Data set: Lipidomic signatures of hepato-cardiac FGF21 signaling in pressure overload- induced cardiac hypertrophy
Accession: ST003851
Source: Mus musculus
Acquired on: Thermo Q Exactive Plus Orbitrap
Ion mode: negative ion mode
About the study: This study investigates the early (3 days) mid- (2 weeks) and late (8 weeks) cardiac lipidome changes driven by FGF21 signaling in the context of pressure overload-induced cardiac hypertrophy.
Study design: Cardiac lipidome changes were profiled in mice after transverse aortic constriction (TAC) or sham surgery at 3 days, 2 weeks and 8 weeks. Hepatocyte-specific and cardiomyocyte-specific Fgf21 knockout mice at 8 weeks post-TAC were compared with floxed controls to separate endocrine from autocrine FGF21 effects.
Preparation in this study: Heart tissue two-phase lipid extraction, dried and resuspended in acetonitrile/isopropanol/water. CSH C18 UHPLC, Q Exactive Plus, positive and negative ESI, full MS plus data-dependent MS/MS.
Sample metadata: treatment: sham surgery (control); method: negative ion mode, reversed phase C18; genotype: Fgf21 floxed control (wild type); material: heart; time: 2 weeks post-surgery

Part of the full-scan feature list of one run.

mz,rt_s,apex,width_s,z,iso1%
215.8453,14,1.8e5,15,-,-
256.9065,16,1.4e5,18,-,-
220.8323,31,8.0e4,2,-,-
163.8962,31,1.3e5,9,-,-
297.8697,31,1.3e5,10,-,-
192.9280,33,2.4e5,67,-,-
387.0264,33,1.1e5,5,-,-
187.0602,33,8.0e4,10,-,-
349.0132,33,6.2e4,12,-,-
173.0808,35,2.8e5,7,-,-
231.0095,35,1.8e5,10,-,-
185.0809,35,1.1e5,11,-,-
415.0017,35,7.4e4,8,-,-
243.9529,35,6.9e4,9,-,-
173.9250,37,2.5e5,6,-,-
244.9639,37,2.4e5,5,-,-
171.0651,37,2.4e5,7,-,-
206.9718,37,2.1e5,12,-,-
242.1759,37,1.9e5,5,-,-
178.9767,37,1.5e5,12,-,-
161.9343,37,1.5e5,6,-,-
175.9676,37,1.2e5,10,-,-
168.0290,37,1.1e5,5,-,-
201.1124,37,8.6e4,11,-,-
454.9272,37,7.5e4,7,-,-
242.9056,39,2.3e5,7,-,-
160.8914,39,2.2e5,16,-,-
159.9378,39,1.8e5,8,-,-
204.9395,39,1.4e5,13,-,-
500.9202,39,1.4e5,5,1,41
161.8928,39,1.3e5,16,-,-
190.8874,39,1.2e5,13,-,-
158.8919,39,1.1e5,19,-,-
164.8943,39,1.1e5,15,-,-
307.9017,39,1.1e5,8,-,-
309.9051,39,1.1e5,12,-,-
198.9410,39,1.1e5,13,-,-
769.1263,39,1.1e5,8,1,43
202.9388,39,9.8e4,20,-,-
228.8533,39,8.6e4,6,-,-
183.8550,39,7.4e4,7,-,-
329.2339,39,6.6e4,6,-,-
159.8926,41,2.1e5,15,-,-
306.9097,41,2.0e5,15,-,-
156.8936,41,1.7e5,17,-,-
421.8861,41,1.3e5,19,-,-
203.9401,41,6.4e4,18,-,-
287.9039,41,2.9e5,37,1,23
256.9064,41,2.8e5,8,-,-
229.8612,41,1.5e5,38,-,-
324.8981,41,1.1e5,25,-,-
263.9174,41,1.0e5,12,-,-
166.0498,41,8.1e4,3,-,-
229.1441,41,6.8e4,11,-,-
655.1489,42,9.9e4,6,-,-
253.1445,42,8.7e4,7,-,-
297.1465,42,7.5e4,7,-,-
187.8878,42,7.1e4,19,-,-
260.8990,43,1.6e5,19,-,-
173.1172,43,7.6e4,6,-,-
214.0503,43,7.1e4,5,-,-
422.8867,43,6.6e4,12,-,-
241.1807,43,6.5e4,5,-,-
243.1600,43,8.6e4,9,-,-
420.8901,43,6.6e4,11,-,-
309.1711,44,2.9e5,6,1,15
431.1845,44,2.5e5,6,1,30
407.1567,44,1.8e5,5,1,25
387.2872,44,1.1e5,4,-,-
376.0990,44,1.0e5,4,-,-
171.9458,44,9.3e4,6,-,-
396.0994,44,8.2e4,5,-,-
195.1381,45,2.7e5,5,-,-
639.1539,45,1.4e5,6,1,31
241.1443,45,8.7e4,4,-,-
202.8583,45,8.3e4,21,-,-
392.0942,45,7.0e4,5,-,-
259.9041,46,9.9e4,12,-,-
187.1330,46,7.9e4,7,-,-
373.1430,46,6.7e4,5,-,-
239.0671,47,1.8e5,6,-,-
311.2233,47,8.0e4,9,-,-
313.2390,47,7.4e4,8,-,-
260.9048,47,6.8e4,31,-,-
243.1964,47,6.6e4,6,-,-
194.0814,48,2.9e5,6,1,10
213.1489,48,6.7e4,5,-,-
219.8322,48,1.5e5,16,-,-
234.8196,49,1.5e5,8,-,-
197.8558,49,9.9e4,13,-,-
277.8749,49,9.8e4,16,-,-
225.1855,49,8.6e4,5,-,-
249.1496,49,7.4e4,5,-,-
311.1640,50,2.7e5,6,1,18
161.9124,50,1.2e5,17,-,-
300.7844,50,1.2e5,10,-,-
388.1562,50,9.3e4,6,-,-
208.0972,50,6.6e4,5,-,-
555.2733,50,6.5e4,7,1,34
269.2126,50,6.4e4,6,-,-
586.3159,51,2.6e5,6,1,37
299.7767,52,7.6e4,8,-,-
251.2017,52,7.3e4,6,-,-
239.1651,52,1.5e5,5,-,-
417.8765,52,8.6e4,8,1,38
562.3158,53,2.3e5,7,-,-
484.3286,53,8.3e4,4,-,-
315.2544,53,8.2e4,6,-,-
317.2127,53,6.7e4,5,-,-
233.1543,55,2.5e5,7,-,-
726.3112,55,1.6e5,6,1,49
760.2622,55,1.2e5,6,-,-
639.1538,55,1.1e5,6,-,-
297.8788,55,1.1e5,10,-,-
245.0042,55,6.9e4,9,-,-
552.3106,56,2.1e5,7,1,30
761.2603,56,1.4e5,7,1,49
512.2997,56,1.1e5,6,-,-
739.0798,56,9.7e4,5,-,-
216.8455,56,8.5e4,40,-,-
230.9881,56,7.4e4,5,-,-
227.2012,57,8.9e4,6,-,-
183.0065,57,7.2e4,15,-,-
171.0064,57,6.4e4,35,-,-
1091.6119,57,8.1e4,3,1,60
673.2077,58,1.8e5,5,1,31
295.2282,58,1.5e5,7,-,-
273.0169,58,9.4e4,12,-,-
248.9991,58,8.5e4,7,-,-
638.2595,58,7.5e4,6,-,-
487.0209,58,7.3e4,8,-,-
212.9971,58,7.1e4,7,-,-
369.0363,58,6.4e4,12,-,-
241.1807,59,1.3e5,7,-,-
672.2101,59,1.1e5,5,-,-
640.3265,59,8.1e4,6,-,-
244.9852,59,6.7e4,13,-,-
218.9880,60,1.5e5,41,-,-
271.2282,60,1.0e5,7,-,-
331.0030,60,7.7e4,15,-,-
305.0233,60,7.3e4,11,-,-
460.3288,60,7.2e4,6,-,-
624.2044,60,6.5e4,4,-,-
189.0072,60,1.4e5,54,-,-
301.9560,60,8.5e4,14,-,-
253.2174,60,7.3e4,4,-,-
230.9880,60,6.6e4,3,-,-
267.1968,61,1.5e5,5,-,-
556.3263,61,7.3e4,5,-,-
319.2236,61,6.7e4,6,-,-
504.3104,62,1.4e5,8,1,31
245.0042,62,6.7e4,9,-,-
243.9135,62,6.2e4,30,-,-
678.3099,62,8.2e4,7,-,-
227.9066,62,7.2e4,21,-,-
712.2623,62,6.5e4,9,-,-
713.2605,63,8.7e4,9,1,49
303.2333,63,8.2e4,6,-,-
283.7818,63,6.3e4,25,-,-
297.2438,64,1.1e5,7,-,-
486.3443,64,9.1e4,6,-,-
488.3048,64,7.5e4,7,-,-
349.8173,64,7.1e4,24,-,-
526.2945,64,2.1e5,12,1,30
526.3153,64,1.7e5,6,-,-
456.8336,64,7.1e4,27,-,-
468.3333,64,7.1e4,6,-,-
401.8813,65,2.2e5,26,1,33
514.3203,65,9.9e4,8,1,42
322.7982,65,7.3e4,28,-,-
279.2332,65,8.2e4,6,-,-
590.3473,66,2.9e5,8,-,-
250.1448,66,9.7e4,6,-,-
243.1964,67,9.5e4,7,-,-
197.8558,67,9.1e4,13,-,-
552.3318,68,8.1e4,7,-,-
417.8764,68,7.0e4,10,-,-
591.3505,68,1.0e5,8,1,31
249.1496,69,1.3e5,7,-,-
466.2849,73,1.0e5,7,-,-
267.0065,74,1.1e5,11,-,-
792.1839,74,1.0e5,7,1,56
269.2125,74,9.4e4,6,-,-
289.0119,74,8.6e4,11,-,-
959.6130,74,7.4e4,3,-,-
480.3006,75,1.9e5,6,-,-
209.0036,75,1.2e5,9,-,-
460.2841,75,1.1e5,7,-,-
274.1453,75,1.0e5,5,-,-
625.3558,75,7.3e4,10,-,-
645.2891,75,7.0e4,5,-,-
217.0088,75,6.4e4,10,-,-
273.0169,76,9.8e4,14,-,-
519.0271,76,9.1e4,7,-,-
387.0268,76,9.1e4,10,-,-
279.0065,76,8.8e4,6,-,-
791.1857,76,8.6e4,8,-,-
451.0029,76,7.0e4,9,-,-
303.0076,76,6.6e4,25,-,-
215.0131,76,6.5e4,18,-,-
445.0123,76,6.5e4,16,-,-
654.3097,76,2.7e5,6,1,43
241.0103,76,1.6e5,14,-,-
255.2331,76,1.4e5,6,-,-
307.9078,76,1.3e5,12,-,-
530.3027,76,1.2e5,6,-,-
220.8868,76,1.2e5,7,-,-
343.8534,76,1.0e5,16,-,-
214.9931,76,9.7e4,11,-,-
212.9972,76,9.1e4,4,-,-
245.0041,76,8.9e4,6,-,-
1061.6804,76,8.5e4,6,1,45
624.3526,77,1.9e5,12,-,-
321.2205,77,1.9e5,12,-,-
608.3190,77,1.3e5,6,-,-
444.3336,77,1.2e5,6,-,-
192.9885,77,9.4e4,11,-,-
670.2898,77,9.3e4,7,-,-
643.2547,77,8.4e4,7,-,-
264.1607,77,8.3e4,9,-,-
190.9928,77,7.7e4,14,-,-
399.0268,77,7.6e4,12,-,-
481.0132,77,7.3e4,12,-,-
481.3035,77,6.7e4,3,-,-
495.0290,77,6.4e4,16,-,-
272.9971,77,6.2e4,9,-,-
206.9879,77,1.2e5,85,-,-
405.0174,77,9.0e4,13,-,-
230.9882,77,8.6e4,7,-,-
257.0054,77,8.2e4,10,-,-
220.9838,77,7.4e4,14,-,-
313.8632,77,7.1e4,7,-,-
583.0397,77,6.7e4,13,-,-
152.9957,79,1.3e5,13,-,-
195.0066,79,6.8e4,14,-,-
536.3001,79,6.7e4,11,-,-
256.9553,79,9.7e4,73,-,-
301.9560,79,7.0e4,6,-,-
401.0059,80,8.4e4,15,-,-
212.9972,80,8.2e4,4,-,-
506.3256,80,7.9e4,8,-,-
245.0043,80,6.9e4,24,-,-
295.2282,80,1.6e5,5,-,-
281.2489,81,8.9e4,7,-,-
470.3493,82,1.0e5,6,-,-
390.2691,82,7.6e4,6,-,-
584.3579,82,1.5e5,7,-,-
349.8173,82,6.3e4,27,-,-
381.1964,83,7.6e4,5,-,-
592.3629,85,9.5e4,10,-,-
450.3595,86,1.6e5,7,-,-
200.8508,86,1.6e5,26,-,-
684.4104,87,1.2e5,8,1,42
161.9124,87,1.1e5,26,-,-
417.8764,89,7.8e4,21,1,35
199.8638,90,8.1e4,25,-,-
242.9057,90,7.9e4,24,-,-
459.2945,90,1.3e5,18,1,31
212.9974,92,6.5e4,8,-,-
456.8332,93,6.6e4,29,-,-
466.2943,95,1.0e5,7,-,-
552.3679,95,6.3e4,8,-,-
300.7845,96,7.1e4,21,-,-
271.2282,96,6.9e4,7,-,-
430.1459,98,1.3e5,5,-,-
202.8621,98,8.3e4,25,-,-
256.9065,99,2.4e5,25,-,-
301.2177,100,8.8e4,7,-,-
402.1462,100,7.8e4,6,-,-
197.8558,100,7.5e4,25,-,-
234.8196,102,7.0e4,19,-,-
260.8991,102,1.3e5,26,-,-
219.8323,103,1.1e5,27,-,-
212.9969,103,6.3e4,11,-,-
377.1433,104,2.6e5,6,1,17
401.8813,104,1.9e5,26,1,35
277.8749,104,7.3e4,28,-,-
297.2439,104,8.8e4,8,-,-
520.1230,104,6.4e4,5,-,-
358.8484,105,8.0e4,30,-,-
406.1458,106,2.4e5,6,-,-
301.9559,106,9.1e4,12,-,-
403.0216,106,7.5e4,36,-,-
298.8659,106,6.6e4,14,-,-
445.0121,106,6.5e4,29,-,-
569.0244,106,6.5e4,37,-,-
581.0439,106,6.4e4,19,-,-
499.0211,106,6.2e4,36,-,-
819.2171,107,1.1e5,9,-,-
230.9882,107,8.2e4,25,-,-
245.0042,107,8.1e4,10,-,-
313.0123,107,7.4e4,25,-,-
336.9935,107,6.8e4,38,-,-
682.3403,107,2.8e5,7,1,46
820.2151,107,1.6e5,8,1,46
558.3339,107,1.2e5,7,-,-
405.0173,107,1.1e5,26,-,-
392.8386,107,8.5e4,14,-,-
365.0047,107,6.5e4,28,-,-
652.3840,108,1.4e5,14,1,33
212.9973,108,1.0e5,10,-,-
435.0083,108,6.9e4,7,-,-
264.9910,108,9.1e4,35,-,-
671.2860,108,8.5e4,7,-,-
547.0216,108,6.5e4,37,-,-
636.3503,109,1.6e5,8,-,-
472.3645,109,1.1e5,9,-,-
698.3206,109,8.2e4,7,-,-
597.0191,109,6.3e4,37,-,-
508.3310,110,1.7e5,6,-,-
699.3364,110,7.6e4,5,-,-
313.8631,110,7.0e4,14,-,-
533.0426,110,6.6e4,20,-,-
327.2329,110,1.3e5,2,-,-
222.8839,110,7.0e4,20,-,-
283.2646,110,7.0e4,10,-,-
1003.6750,111,7.6e4,4,-,-
223.0194,112,7.2e4,25,-,-
349.0136,112,7.0e4,20,-,-
303.0076,112,7.0e4,39,-,-
625.0903,112,1.5e5,6,-,-
594.3788,112,1.4e5,10,1,45
387.0269,112,1.0e5,30,-,-
307.0025,112,7.8e4,38,-,-
369.0360,112,6.8e4,20,-,-
347.0140,112,6.3e4,27,-,-
624.0925,113,1.4e5,6,-,-
475.1644,113,1.0e5,6,-,-
476.1616,113,1.0e5,6,-,-
455.0144,113,8.9e4,21,-,-
615.0621,113,7.7e4,6,-,-
469.0297,113,7.7e4,35,-,-
729.0398,113,7.5e4,7,-,-
395.0155,113,7.1e4,25,-,-
449.0238,113,6.4e4,27,-,-
283.7817,113,6.2e4,6,-,-
570.1389,114,2.8e5,6,1,42
355.0203,114,1.4e5,25,-,-
586.1341,114,1.1e5,6,1,55
564.3315,114,1.1e5,16,-,-
202.9929,114,1.0e5,40,-,-
738.3970,114,9.2e4,4,1,47
262.9950,114,8.9e4,12,-,-
321.0183,114,7.6e4,34,-,-
627.0293,114,6.6e4,25,-,-
472.1563,114,1.9e5,6,1,25
323.0139,114,1.2e5,25,-,-
351.0091,114,1.0e5,42,-,-
333.0188,114,9.4e4,37,-,-
229.0090,114,9.2e4,36,-,-
629.2387,114,8.9e4,9,-,-
465.0181,114,8.7e4,32,-,-
446.1327,114,6.7e4,4,-,-
565.0489,114,6.7e4,27,-,-
335.0142,114,6.4e4,36,-,-
353.0047,114,6.4e4,43,-,-
401.8814,115,2.1e5,7,1,31
200.8506,115,1.2e5,8,-,-
425.1647,115,1.2e5,6,-,-
234.9997,115,9.7e4,18,-,-
561.0373,115,7.3e4,36,-,-
276.9916,115,7.3e4,39,-,-
628.2411,115,7.0e4,5,-,-
529.0309,116,8.5e4,19,-,-
197.8558,116,7.6e4,8,-,-
399.0104,116,7.5e4,22,-,-
327.1277,116,7.2e4,7,-,-
195.0065,116,6.3e4,17,-,-
215.0131,116,6.3e4,36,-,-
353.0246,116,8.3e4,27,-,-
239.0143,116,6.7e4,19,-,-
368.9997,117,7.3e4,27,-,-
305.0033,118,6.8e4,57,-,-
180.9907,118,6.8e4,22,-,-
186.9978,118,1.1e5,25,-,-
487.0205,118,8.4e4,18,-,-
245.0042,118,7.6e4,6,-,-
274.9961,118,6.8e4,48,-,-
273.0170,119,1.3e5,25,-,-
505.0120,120,6.5e4,37,-,-
667.5334,120,1.6e5,6,1,48
429.1957,121,1.6e5,6,-,-
212.9973,121,9.4e4,8,-,-
486.1933,122,1.6e5,7,-,-
529.1208,122,8.1e4,7,-,-
412.1929,122,6.5e4,7,-,-
451.1645,123,9.3e4,5,-,-
600.0926,123,8.1e4,4,-,-
413.0060,123,7.3e4,28,-,-
164.9957,123,6.7e4,38,-,-
353.1433,124,1.0e5,8,-,-
197.0023,124,9.7e4,36,-,-
222.8839,124,9.3e4,2,-,-
365.0248,124,7.9e4,26,-,-
319.0027,124,7.7e4,39,-,-
230.9882,124,7.2e4,5,-,-
401.1644,124,7.0e4,5,-,-
241.0103,124,1.5e5,37,-,-
212.9974,124,8.7e4,10,-,-
154.9913,125,6.8e4,38,-,-
